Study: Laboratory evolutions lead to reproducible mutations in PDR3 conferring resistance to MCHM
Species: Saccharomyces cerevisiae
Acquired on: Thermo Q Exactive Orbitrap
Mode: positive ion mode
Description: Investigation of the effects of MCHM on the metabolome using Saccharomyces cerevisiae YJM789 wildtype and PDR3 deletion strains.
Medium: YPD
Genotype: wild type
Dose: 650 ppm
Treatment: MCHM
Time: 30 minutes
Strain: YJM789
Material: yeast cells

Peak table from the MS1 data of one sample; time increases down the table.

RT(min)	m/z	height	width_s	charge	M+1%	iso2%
2.64	176.105	2.9e5	6	-	-	-
2.64	237.158	2.6e5	10	-	-	-
2.64	280.656	2.4e5	5	-	-	-
2.64	272.161	2.2e5	6	-	-	-
2.64	364.342	1.8e5	8	-	-	-
2.66	292.625	1.3e6	3	-	-	-
2.66	301.667	1.2e6	3	-	-	-
2.66	202.119	6.1e5	15	-	-	-
2.66	337.198	5.2e5	4	-	-	-
2.66	236.648	4.8e5	11	-	-	-
2.66	218.985	1.5e5	4	-	-	-
2.67	285.120	1.6e6	4	-	-	-
2.67	160.084	1.4e6	8	-	-	-
2.67	717.890	1.3e6	4	2	81	-
2.67	438.738	1.1e6	3	-	-	-
2.67	319.162	9.9e5	6	-	-	-
2.67	155.592	8.2e5	6	-	-	-
2.67	223.634	7.1e5	8	-	-	-
2.67	553.765	6.4e5	3	-	-	-
2.67	188.176	5.5e5	8	-	-	-
2.67	266.148	4.2e5	6	-	-	-
2.67	361.701	4.0e5	3	-	-	-
2.67	397.220	2.9e5	6	-	-	-
2.67	472.288	2.6e5	8	-	-	-
2.67	403.231	2.5e5	8	-	-	-
2.67	246.134	2.4e5	6	-	-	-
2.67	217.105	2.2e5	11	-	-	-
2.68	188.116	2.2e6	7	2	18	-
2.68	363.711	1.7e6	5	2	43	-
2.68	243.158	1.2e6	6	2	24	-
2.68	303.203	1.2e6	5	-	-	-
2.68	337.172	1.1e6	5	-	-	-
2.68	379.693	1.1e6	5	2	35	-
2.68	271.104	1.1e6	4	-	-	-
2.68	221.109	7.5e5	3	-	-	-
2.68	655.378	6.9e5	3	-	-	-
2.68	209.637	6.9e5	8	-	-	-
2.68	169.090	6.4e5	3	-	-	-
2.68	181.108	6.2e5	6	-	-	-
2.68	252.637	5.6e5	7	-	-	-
2.68	375.224	5.3e5	7	-	-	-
2.68	244.130	4.9e5	4	-	-	-
2.68	287.663	4.5e5	10	-	-	-
2.68	374.240	4.5e5	8	-	-	-
2.68	209.619	4.2e5	10	-	-	-
2.68	203.601	4.0e5	4	-	-	-
2.68	177.102	3.8e5	3	-	-	-
2.68	238.148	3.8e5	9	-	-	-
2.68	199.624	3.8e5	7	-	-	-
2.68	235.142	3.6e5	4	-	-	-
2.68	100.076	2.6e5	5	-	-	-
2.68	229.635	2.6e5	3	-	-	-
2.68	318.130	2.6e5	4	-	-	-
2.68	375.236	2.3e5	12	-	-	-
2.68	207.111	2.2e5	4	-	-	-
2.68	295.151	2.1e5	8	-	-	-
2.68	485.308	1.9e5	4	-	-	-
2.68	268.176	1.6e5	8	-	-	-
2.68	94.546	1.5e5	9	-	-	-
2.70	146.081	1.3e6	9	-	-	-
2.70	222.614	1.2e6	4	-	-	-
2.70	279.666	1.1e6	4	-	-	-
2.70	324.172	1.0e6	5	-	-	-
2.70	347.229	9.9e5	6	-	-	-
2.70	237.619	9.5e5	3	-	-	-
2.70	192.598	8.5e5	3	-	-	-
2.70	644.337	8.5e5	3	-	-	-
2.70	584.341	6.5e5	2	-	-	-
2.70	114.563	4.9e5	3	-	-	-
2.70	188.121	4.5e5	8	-	-	-
2.70	218.081	3.4e5	5	-	-	-
2.70	384.188	2.2e5	6	-	-	-
2.70	129.074	2.0e5	7	-	-	-
2.70	471.293	2.0e5	6	-	-	-
2.70	208.635	1.9e5	5	-	-	-
2.70	126.055	1.6e5	12	-	-	-
2.71	601.790	1.4e6	2	2	64	-
2.71	432.246	1.4e6	4	-	-	-
2.71	554.305	7.8e5	3	-	-	-
2.71	194.632	7.8e5	6	-	-	-
2.71	238.640	6.6e5	8	-	-	-
2.71	232.603	6.5e5	4	-	-	-
2.71	280.638	6.0e5	3	-	-	-
2.71	134.574	5.8e5	4	-	-	-
2.71	198.088	4.5e5	4	-	-	-
2.71	625.343	4.4e5	3	-	-	-
2.71	230.630	3.6e5	12	-	-	-
2.71	112.051	3.1e5	18	-	-	-
2.71	194.619	3.0e5	7	-	-	-
2.71	388.255	2.6e5	4	-	-	-
2.71	259.645	2.3e5	4	-	-	-
2.71	261.037	1.9e5	9	-	-	-
2.72	187.624	2.1e6	8	2	15	-
2.72	324.154	1.2e6	3	-	-	-
2.72	342.177	1.2e6	3	-	-	-
2.72	308.669	1.0e6	3	-	-	-
2.72	350.685	7.8e5	4	-	-	-
2.72	419.213	7.7e5	3	-	-	-
2.72	202.629	7.0e5	6	-	-	-
2.72	223.142	5.7e5	5	-	-	-
2.72	338.176	5.2e5	6	-	-	-
2.72	245.648	4.4e5	6	-	-	-
2.72	143.118	4.0e5	6	-	-	-
2.72	420.734	3.6e5	5	-	-	-
2.72	195.111	3.5e5	6	-	-	-
2.72	158.105	3.2e5	7	-	-	-
2.72	259.140	3.2e5	6	-	-	-
2.72	294.672	2.8e5	4	-	-	-
2.72	224.642	2.6e5	4	-	-	-
2.74	243.109	2.2e6	4	-	-	-
2.74	446.736	2.1e6	3	2	48	-
2.74	333.214	2.0e6	4	-	-	-
2.74	489.115	1.9e6	11	1	15	-
2.74	263.653	1.5e6	4	2	28	-
2.74	597.336	1.3e6	4	-	-	-
2.74	322.181	7.5e5	3	-	-	-
2.74	216.135	5.5e5	6	-	-	-
2.74	690.345	5.0e5	3	2	73	-
2.74	201.627	4.2e5	15	-	-	-
2.74	196.095	3.8e5	4	-	-	-
2.74	259.153	2.7e5	10	-	-	-
2.74	265.140	2.3e5	6	-	-	-
2.74	187.108	2.1e5	5	-	-	-
2.74	204.087	2.0e5	26	-	-	-
2.75	145.577	2.2e6	4	-	-	-
2.75	290.146	1.9e6	10	-	-	-
2.75	151.097	1.8e6	6	2	19	-
2.75	107.555	1.6e6	3	-	-	-
2.75	400.231	1.2e6	4	-	-	-
2.75	229.130	9.8e5	3	-	-	-
2.75	193.624	9.8e5	5	-	-	-
2.75	129.066	9.8e5	3	-	-	-
2.75	128.068	7.3e5	3	-	-	-
2.75	236.150	7.3e5	9	-	-	-
2.75	288.653	7.1e5	4	-	-	-
2.75	198.106	5.6e5	5	-	-	-
2.75	554.286	5.4e5	3	-	-	-
2.75	235.080	4.4e5	3	-	-	-
2.75	440.238	4.3e5	4	2	49	-
2.75	245.137	3.9e5	12	-	-	-
2.75	214.096	3.5e5	3	-	-	-
2.75	431.215	3.4e5	6	-	-	-
2.75	238.609	3.3e5	3	-	-	-
2.75	231.140	3.3e5	6	-	-	-
2.75	202.624	3.0e5	6	-	-	-
2.75	238.129	2.6e5	4	-	-	-
2.75	284.548	2.2e5	8	-	-	-
2.77	321.185	2.2e6	4	2	34	-
2.77	246.156	2.0e6	5	-	-	-
2.77	195.621	1.6e6	4	-	-	-
2.77	301.187	1.4e6	4	-	-	-
2.77	308.177	1.2e6	3	-	-	-
2.77	221.624	1.1e6	3	-	-	-
2.77	193.611	1.0e6	4	-	-	-
2.77	270.120	9.0e5	4	-	-	-
2.77	123.582	8.2e5	4	-	-	-
2.77	400.219	7.5e5	3	-	-	-
2.77	257.143	6.4e5	4	-	-	-
2.77	664.117	6.1e5	10	-	-	-
2.77	252.145	5.8e5	10	-	-	-
2.77	272.658	5.6e5	2	-	-	-
2.77	229.143	5.5e5	7	-	-	-
2.77	267.150	5.3e5	6	-	-	-
2.77	598.799	3.0e5	3	-	-	-
2.77	260.142	3.0e5	6	-	-	-
2.78	456.233	1.8e6	4	2	43	-
2.78	414.222	8.9e5	4	-	-	-
2.78	414.235	7.2e5	3	-	-	-
2.78	215.127	5.6e5	6	-	-	-
2.78	300.671	2.7e5	7	-	-	-
2.79	432.220	2.2e6	4	-	-	-
2.79	532.778	2.2e6	4	2	57	-
2.79	130.092	1.2e6	4	-	-	-
2.79	231.632	1.0e6	6	-	-	-
2.79	570.300	9.4e5	3	-	-	-
2.79	122.058	8.8e5	3	-	-	-
2.79	306.167	7.3e5	6	-	-	-
2.79	437.207	6.9e5	3	-	-	-
2.79	136.062	6.8e5	7	-	-	-
2.79	682.364	6.0e5	3	-	-	-
2.79	201.074	3.6e5	3	-	-	-
2.79	179.608	2.9e5	3	-	-	-
2.79	360.225	2.8e5	6	-	-	-
2.79	224.624	2.6e5	5	-	-	-
2.81	143.579	2.1e6	4	-	-	-
2.81	102.056	1.8e6	6	-	-	-
2.81	129.576	1.5e6	4	-	-	-
2.81	262.140	1.4e6	6	-	-	-
2.81	146.081	1.3e6	6	-	-	-
2.81	528.770	1.3e6	3	2	64	-
2.81	117.076	1.2e6	4	-	-	-
2.81	180.616	9.3e5	7	-	-	-
2.81	129.582	9.2e5	4	-	-	-
2.81	309.166	9.1e5	10	-	-	-
2.81	131.574	9.0e5	6	-	-	-
2.81	544.273	8.9e5	6	-	-	-
2.81	428.200	8.3e5	3	-	-	-
2.81	173.608	7.7e5	5	-	-	-
2.81	150.090	7.6e5	3	-	-	-
2.81	564.283	6.2e5	2	-	-	-
